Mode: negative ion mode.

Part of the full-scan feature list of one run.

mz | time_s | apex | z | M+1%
304.779 | 601 | 3.3e1 | - | -
146.925 | 601 | 2.1e1 | - | -
204.882 | 601 | 1.8e1 | - | -
410.737 | 601 | 1.6e1 | - | -
177.856 | 601 | 9.6e0 | - | -
160.924 | 601 | 9.6e0 | - | -
217.817 | 601 | 9.1e0 | - | -
243.846 | 602 | 1.6e1 | - | -
217.825 | 602 | 1.3e1 | - | -
558.624 | 602 | 1.2e1 | - | -
143.892 | 603 | 3.4e1 | - | -
220.821 | 603 | 2.5e1 | - | -
184.883 | 603 | 2.1e1 | - | -
206.868 | 603 | 1.7e1 | - | -
488.764 | 603 | 1.4e1 | - | -
189.881 | 603 | 8.6e0 | - | -
174.889 | 604 | 1.9e1 | - | -
180.934 | 604 | 1.5e1 | - | -
182.930 | 604 | 1.4e1 | - | -
416.757 | 604 | 1.0e1 | - | -
420.760 | 604 | 9.1e0 | - | -
530.667 | 604 | 8.4e0 | - | -
308.766 | 605 | 2.4e1 | - | -
322.739 | 605 | 2.3e1 | - | -
198.891 | 605 | 1.4e1 | - | -
653.629 | 605 | 1.0e1 | - | -
104.924 | 605 | 8.1e0 | - | -
190.879 | 606 | 2.8e1 | - | -
166.887 | 606 | 1.9e1 | - | -
274.811 | 606 | 1.2e1 | - | -
506.703 | 606 | 1.1e1 | - | -
485.260 | 606 | 1.1e1 | - | -
187.885 | 607 | 1.3e1 | - | -
414.746 | 607 | 1.2e1 | - | -
392.776 | 607 | 6.6e0 | - | -
310.771 | 608 | 1.8e1 | - | -
158.930 | 608 | 1.2e1 | - | -
302.778 | 610 | 3.2e1 | - | -
240.858 | 610 | 2.4e1 | - | -
234.862 | 610 | 1.2e1 | - | -
178.838 | 610 | 1.1e1 | - | -
348.811 | 610 | 8.1e0 | - | -
123.964 | 610 | 8.1e0 | - | -
244.848 | 611 | 2.8e1 | - | -
503.699 | 611 | 1.8e1 | - | -
261.808 | 611 | 1.6e1 | - | -
392.783 | 611 | 1.3e1 | - | -
117.925 | 612 | 1.3e1 | - | -
431.786 | 612 | 1.0e1 | - | -
356.710 | 612 | 7.2e0 | - | -
230.811 | 612 | 5.1e0 | - | -
492.708 | 613 | 1.5e1 | - | -
488.756 | 613 | 1.5e1 | - | -
186.886 | 613 | 1.3e1 | - | -
142.893 | 614 | 2.2e1 | - | -
600.649 | 614 | 1.1e1 | - | -
669.574 | 614 | 9.1e0 | - | -
112.982 | 614 | 8.1e0 | - | -
675.333 | 615 | 2.4e1 | - | -
303.772 | 615 | 2.4e1 | - | -
494.712 | 615 | 1.9e1 | - | -
220.821 | 615 | 1.9e1 | - | -
636.608 | 615 | 1.4e1 | - | -
360.720 | 615 | 1.3e1 | - | -
102.929 | 616 | 2.3e1 | - | -
148.894 | 616 | 2.0e1 | - | -
182.927 | 616 | 1.2e1 | - | -
239.813 | 616 | 7.1e0 | - | -
721.325 | 617 | 1.8e1 | - | -
245.846 | 617 | 1.0e1 | - | -
174.890 | 618 | 1.8e1 | - | -
134.983 | 618 | 5.1e0 | - | -
429.784 | 619 | 3.2e1 | - | -
214.822 | 619 | 1.5e1 | - | -
242.899 | 619 | 1.0e1 | - | -
260.811 | 620 | 2.2e1 | - | -
475.791 | 620 | 1.1e1 | - | -
270.858 | 621 | 3.3e1 | - | -
322.736 | 621 | 2.1e1 | - | -
243.848 | 621 | 2.1e1 | - | -
142.888 | 621 | 1.7e1 | - | -
180.933 | 621 | 1.4e1 | - | -
474.249 | 622 | 3.2e1 | - | -
299.781 | 622 | 1.6e1 | - | -
478.695 | 622 | 1.3e1 | - | -
711.518 | 622 | 1.0e1 | - | -
236.862 | 622 | 9.5e0 | - | -
118.919 | 622 | 8.1e0 | - | -
557.616 | 622 | 7.1e0 | - | -
240.860 | 623 | 3.4e1 | - | -
420.773 | 623 | 1.9e1 | - | -
238.858 | 623 | 1.7e1 | - | -
136.886 | 623 | 1.3e1 | - | -
237.866 | 623 | 1.1e1 | - | -
340.851 | 624 | 2.8e1 | - | -
502.268 | 624 | 2.5e1 | - | -
201.883 | 624 | 1.8e1 | - | -
529.697 | 624 | 1.3e1 | - | -
295.797 | 624 | 9.1e0 | - | -
344.843 | 625 | 3.2e1 | - | -
